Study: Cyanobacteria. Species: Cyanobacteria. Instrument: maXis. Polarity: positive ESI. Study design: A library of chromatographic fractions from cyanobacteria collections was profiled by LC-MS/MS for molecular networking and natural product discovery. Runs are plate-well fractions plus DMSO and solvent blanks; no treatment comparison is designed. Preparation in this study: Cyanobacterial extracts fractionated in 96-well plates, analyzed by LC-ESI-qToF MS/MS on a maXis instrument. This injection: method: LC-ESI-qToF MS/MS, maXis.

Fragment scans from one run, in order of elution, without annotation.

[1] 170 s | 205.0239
strong (>30%): 178.121
medium (5-30%): 88.939 112.957 145.999 146.996 156.065 162.008 162.053 162.973 164.056 180.986 186.101 192.029 196.133

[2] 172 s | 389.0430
strong (>30%): 205.133
medium (5-30%): 136.972 149.096 158.105 163.076 178.116 206.134 230.891 248.968 260.061 279.066 279.162 290.088 300.291 300.774 309.980 311.095 313.268 316.213 333.228 353.188 368.919 387.234
weak (<5%): 164.112 223.137 235.941 303.125 309.909

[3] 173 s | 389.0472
strong (>30%): 205.132
medium (5-30%): 149.024 162.979 167.037 168.917 178.126 184.988 186.926 205.085 206.138 208.100 208.140 214.983 217.113 217.198 220.995 226.015 243.062 303.112 309.062 340.215 345.192 352.108 360.266 369.007 371.220 386.310 387.236

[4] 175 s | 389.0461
strong (>30%): 205.132
medium (5-30%): 178.119 206.134
weak (<5%): 106.007 113.133 146.117 149.024 149.054 167.031 167.052 178.150 179.129 189.027 191.065 203.120 207.142 210.897 215.068 230.960 239.146 275.034 279.155 315.127 324.143 325.244 351.208 386.235 387.303

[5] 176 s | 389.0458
strong (>30%): 205.131
medium (5-30%): 178.119 206.133
weak (<5%): 48.956 150.030 150.892 167.034 177.115 179.123 182.060 214.983 215.103 223.145 248.964 253.079 255.902 258.119 273.037 273.146 300.300 313.112 323.219 325.991 331.028 348.063 360.258 374.247 387.226

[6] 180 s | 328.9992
strong (>30%): 91.061 95.050 137.134 153.051 153.892 164.068 186.885 187.152 233.158 237.938 250.893 254.252 264.925 267.092 275.259 279.179 285.280 286.283 293.136 294.275 302.935 309.135 310.095 313.275 315.116 327.138 327.151 327.177

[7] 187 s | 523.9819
strong (>30%): 178.123
medium (5-30%): 111.081 131.075 135.081 136.973 137.062 145.050 146.092 160.078 161.069 172.124 177.049 179.130 180.073 188.050 224.126 235.119 273.064 277.147 301.140 323.008 329.132 378.250 388.895 409.342 445.132 475.128 485.052

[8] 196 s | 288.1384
strong (>30%): 102.091 103.954 120.104 134.956 145.122 152.942 155.965 172.092 173.964 177.974 183.068 201.077 202.100 213.151 219.091 220.099 227.138 229.067 235.061 237.098 238.900 244.270 248.064 258.078 266.094 273.218 278.132 286.310

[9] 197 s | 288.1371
strong (>30%): 102.055 118.949 142.994 145.124 158.117 158.967 173.104 173.141 175.981 183.065 189.098 196.015 207.076 237.150 273.217 286.310
medium (5-30%): 132.966 136.976 140.119 144.112 176.007 199.132 201.086 222.919 240.058 240.888 261.175 270.959

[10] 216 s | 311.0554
strong (>30%): 112.130 116.110 143.084 149.100 158.929 163.121 165.200 201.981 205.190 225.049 230.954 248.968 251.016 252.883 293.210 309.138 309.191

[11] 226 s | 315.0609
strong (>30%): 239.163
medium (5-30%): 240.164
weak (<5%): 59.947 101.004 177.025 181.049 188.979 212.066 227.054 246.093 255.126 257.117 263.135 268.261 281.071 295.222 313.053 313.213

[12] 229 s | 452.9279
strong (>30%): 239.162
medium (5-30%): 101.002 139.031 181.100 191.137 200.990 222.964 235.129 239.094 240.165 256.144 257.177 299.887 331.211 339.048 344.929 389.999 392.179 400.325 405.887 406.196 407.858 413.262 428.165 451.220 451.260 451.313 451.410

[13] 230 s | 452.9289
strong (>30%): 239.161
medium (5-30%): 107.969 166.926 173.042 239.096 240.166 259.981 299.006 305.125 310.116 342.049 345.196 354.892 357.058 371.208 373.832 376.245 381.051 398.237 400.412 410.112 413.278 415.344 451.277

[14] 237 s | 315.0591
strong (>30%): 239.162
medium (5-30%): 101.004 197.199 240.166 255.021 257.167 313.217
weak (<5%): 52.022 169.839 207.105 209.189 217.060 228.086 239.038 253.086 258.097 276.941 277.223 279.235 296.196 313.130

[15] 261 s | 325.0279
strong (>30%): 110.942 127.039 127.150 133.090 137.066 145.050 184.988 188.915 199.171 200.175 201.058 210.943 221.149 239.159 246.928 257.145 259.201 259.942 267.163 285.283 286.940 298.926 307.120 323.151 323.202

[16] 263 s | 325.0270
strong (>30%): 127.037 129.984 137.129 176.026 195.927 199.039 221.149 245.117 247.028 253.812 257.886 267.261 267.303 284.293 286.317 287.352 294.282 299.043 300.197 302.900 323.165

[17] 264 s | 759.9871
strong (>30%): 170.077 194.936 226.952 282.123 293.156 325.197 327.257 345.188 347.243 357.167 406.235 420.372 427.807 485.841 492.872 541.278 551.298 562.192 595.739 610.278 657.783 680.802 699.004 701.711 716.375 740.941 757.798 758.347

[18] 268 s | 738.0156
strong (>30%): 124.138 126.057 134.098 237.119 239.142 423.248 470.828 476.750 613.384 637.417
medium (5-30%): 223.111 253.152 266.870 305.141 319.231 334.169 335.174 339.198 378.970 401.934 404.219 453.242 460.013 500.291 529.268 643.855 647.547 673.773

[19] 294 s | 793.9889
strong (>30%): 196.130 226.946 376.241 384.156 386.164 409.262 441.178 458.249 544.284 558.759 559.305 631.319 661.364 672.283 672.881 673.299 689.365 690.377 691.373 705.350 715.822 719.421 730.906 735.082 761.364 766.392 776.406 790.386

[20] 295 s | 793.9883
strong (>30%): 135.005 158.975 185.086 201.013 257.098 546.294 689.363 732.343 732.410 762.210 776.388
medium (5-30%): 124.895 177.113 218.920 259.917 362.930 410.245 465.786 472.044 516.200 617.128 673.305 688.774 692.368 697.128 711.924 717.436 725.862

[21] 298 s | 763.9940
strong (>30%): 356.157 432.264 447.904 590.423 661.371 662.366 689.363 690.368 691.361 714.789
medium (5-30%): 134.097 220.171 281.131 350.899 370.185 428.256 433.150 459.839 529.156 546.285 620.414 645.286 663.384 682.663 689.774 707.388 710.358 759.723

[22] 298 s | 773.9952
strong (>30%): 135.105 180.108 226.951 245.130 246.003 260.142 289.149 333.134 346.164 355.845 396.856 420.270 427.885 487.760 499.251 557.282 560.514 625.297 670.250 671.395 672.318 687.763 699.365 706.248 730.380 731.376 772.426 772.484

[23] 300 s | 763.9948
strong (>30%): 409.243 431.229 626.293 642.290 662.369 689.363 690.366 691.371
medium (5-30%): 153.044 224.098 261.060 281.136 288.157 302.063 356.155 425.180 432.232 455.263 508.975 509.244 517.241 528.287 546.294 622.330 661.377 707.378 708.375 721.420

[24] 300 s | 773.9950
strong (>30%): 147.095 162.094 239.147 264.969 266.163 328.165 356.159 397.693 408.212 419.262 441.241 450.238 483.260 489.241 499.207 556.293 557.299 564.281 565.290 566.292 610.299 640.866 671.370 699.365 703.384 730.366 731.396 772.425

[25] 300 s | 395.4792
strong (>30%): 121.101 134.095 135.096 167.034 200.117 206.098 232.060 249.100 256.071 266.959 276.909 300.146 305.156 317.144 322.143 327.085 331.194 334.956 343.103 357.139 357.175 360.175 362.131 370.664 383.701 385.203 388.692 393.205

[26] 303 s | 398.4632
strong (>30%): 395.688 396.189
medium (5-30%): 91.059 134.095 185.080 195.223 202.817 248.099 254.148 272.075 293.153 310.130 321.911 327.182 347.166 352.149 352.881 358.150 358.176 362.128 365.181 367.178 380.160 383.196 389.194 390.695 391.188 396.690

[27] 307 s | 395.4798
strong (>30%): 105.073 134.097 187.152 285.096 317.108 362.143 365.184 380.151 383.691 393.181 393.208
medium (5-30%): 70.056 119.092 197.098 219.103 239.111 249.124 257.117 261.128 292.123 293.156 298.142 310.137 326.143 332.898 358.166 360.155 384.190

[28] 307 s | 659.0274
strong (>30%): 396.190 433.213 528.282 546.297
medium (5-30%): 233.130 275.896 293.153 296.170 297.174 318.150 376.183 395.687 413.268 422.247 434.205 435.220 457.171 460.168 500.294 519.354 521.273 529.278 529.311 530.290 537.279 545.310 547.298 613.354

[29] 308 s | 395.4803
strong (>30%): 121.102 134.099 178.068 293.150 361.156 362.137 380.151 381.152 383.690 393.205
medium (5-30%): 163.094 266.162 284.127 291.133 302.163 331.179 332.891 344.172 345.111 345.666 353.177 365.187 368.181 380.724 381.665 384.688 389.206 390.691

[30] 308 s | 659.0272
strong (>30%): 433.210 528.277 529.293 546.295
medium (5-30%): 138.054 211.146 244.118 296.168 302.149 304.155 320.231 321.174 364.219 366.244 367.273 418.493 451.550 456.890 480.238 484.299 493.262 530.293 538.262 539.234 547.305 609.763 655.392 656.253

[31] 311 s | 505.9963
strong (>30%): 124.089 126.088 200.959 268.137 279.215 324.918 374.051 401.161 424.188 425.025 437.223 442.290 443.337 446.956 449.793 470.279 489.058 504.300

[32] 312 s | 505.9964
strong (>30%): 133.983 243.944 257.270 264.998 288.923 328.155 334.898 362.146 370.986 381.856 388.896 390.684 391.191 397.106 398.233 401.800 420.051 425.382 436.425 443.262 449.789 459.204 462.091 463.179 489.270 495.803 503.296 503.332

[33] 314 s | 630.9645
strong (>30%): 166.122 168.136 196.133 204.945 290.040 325.210 361.193 538.375 540.386 559.349 559.563 560.340 567.804 573.337 574.355 575.334 584.831 595.318 597.316
medium (5-30%): 167.125 214.148 306.106 536.815 537.364 539.374 576.340 596.324 629.322

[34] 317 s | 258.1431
strong (>30%): 105.065 111.116 119.086 124.085 134.952 175.931 183.230 190.090 195.982 232.931 233.931 256.272

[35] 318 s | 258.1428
strong (>30%): 158.115 178.993 189.167 200.923 239.082 239.141 256.267
medium (5-30%): 212.128 218.929 256.097

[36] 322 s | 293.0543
strong (>30%): 160.132
medium (5-30%): 100.072 138.126 142.121 147.088 149.023 158.963 179.947 195.061 206.098 208.910 213.024 226.949 232.927 247.961 263.174 273.219 276.902 291.122 291.183

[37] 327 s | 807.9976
strong (>30%): 431.229 546.291 719.373 720.378 737.384
medium (5-30%): 400.181 409.247 432.237 547.296 561.276 670.313 671.325 686.315 687.320 691.383 692.379 721.379 722.375 738.388 739.393 805.916

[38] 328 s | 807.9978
strong (>30%): 546.293 719.377 720.379
medium (5-30%): 134.097 248.172 311.139 400.179 409.251 410.253 412.693 413.203 431.230 432.233 449.232 547.297 548.293 559.324 597.268 670.321 686.313 687.323 691.377 692.387 721.383 737.387 738.390 739.388 805.423

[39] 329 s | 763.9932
strong (>30%): 135.016 224.113 356.155 372.263 375.816 390.235 431.222 432.250 525.719 546.294 575.336 611.248 626.295 627.299 642.282 661.370 669.771 675.185 689.358 689.633 690.366 743.431 762.390
medium (5-30%): 182.087 331.222 433.241 647.133 720.943

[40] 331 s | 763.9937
strong (>30%): 134.099 324.881 328.143 427.211 429.240 517.261 642.297 689.365 690.378 706.379 762.397
medium (5-30%): 220.173 248.164 296.152 324.171 355.143 405.257 434.227 477.873 490.815 503.033 547.123 560.302 626.296 691.367 699.067 737.154 742.410

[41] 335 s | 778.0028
strong (>30%): 149.960 216.931 321.911 370.404 390.074 390.707 404.870 418.873 429.254 444.180 528.278 551.250 568.843 578.860 592.267 640.318 652.796 656.317 661.352 688.788 689.370 690.367 691.372 697.848 703.374 711.075 712.100 735.341

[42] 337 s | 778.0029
strong (>30%): 546.293 689.367 690.372
medium (5-30%): 167.057 202.081 281.129 287.133 370.166 403.235 409.251 431.234 432.232 439.208 551.270 567.253 569.270 640.316 641.293 656.298 657.301 661.368 691.388 698.347 707.376 708.382 708.800 710.406 774.422

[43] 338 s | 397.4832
strong (>30%): 121.103 176.166 189.087 218.155 244.134 249.166 260.100 274.137 283.043 288.148 299.136 303.073 308.125 314.096 320.217 324.143 335.007 335.178 336.064 353.170 355.664 357.147 358.078 361.169 371.949 375.245 390.695 391.183

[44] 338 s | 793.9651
strong (>30%): 134.096 164.104 166.114 312.982 350.888 368.678 370.181 373.689 378.839 391.203 397.693 398.193 407.022 409.254 410.249 412.696 444.037 535.308 562.253 577.261 599.184 706.269 713.906 771.220 781.723 790.389 791.419 792.413

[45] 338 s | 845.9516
strong (>30%): 778.411 779.417
medium (5-30%): 156.953 284.119 371.101 403.781 420.250 431.241 440.199 456.184 498.248 502.222 504.253 515.267 555.793 561.315 566.306 672.762 689.357 690.368 729.738 756.435 781.421 794.353 797.380 800.416 801.422 842.380

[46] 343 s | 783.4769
strong (>30%): 779.417 780.420
medium (5-30%): 781.422
weak (<5%): 361.157 405.685 690.369 691.386 708.373 778.418 779.521

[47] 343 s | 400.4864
strong (>30%): 390.698 397.693 398.194
medium (5-30%): 134.096 198.058 199.076 203.095 229.134 236.091 239.070 240.111 252.109 263.100 283.265 286.136 288.267 297.130 299.164 320.766 338.115 349.666 353.173 353.682 355.157 363.674 365.178 397.423 398.697

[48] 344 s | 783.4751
strong (>30%): 779.418 780.419
medium (5-30%): 690.366 781.420
weak (<5%): 406.677 691.367 778.411

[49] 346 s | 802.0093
strong (>30%): 138.089 180.105 226.951 274.144 313.109 328.147 359.900 373.874 430.124 467.540 471.255 510.921 527.824 529.870 607.313 628.741 645.357 662.810 678.779 690.345 694.330 695.339 728.325 729.400 747.931 750.649 757.278 798.379

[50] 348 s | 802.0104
strong (>30%): 130.086 161.145 226.949 270.996 341.181 432.223 456.209 461.804 469.272 547.897 570.291 603.317 651.327 663.840 689.346 690.333 694.336 694.388 695.343 717.771 722.830 727.390 728.414 741.722 758.434 765.405 781.462 799.219

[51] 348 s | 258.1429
strong (>30%): 116.933 134.947 136.124 160.111 163.147 166.944 180.979 187.986 216.205 219.096 229.143 240.264 256.189 256.256 256.300
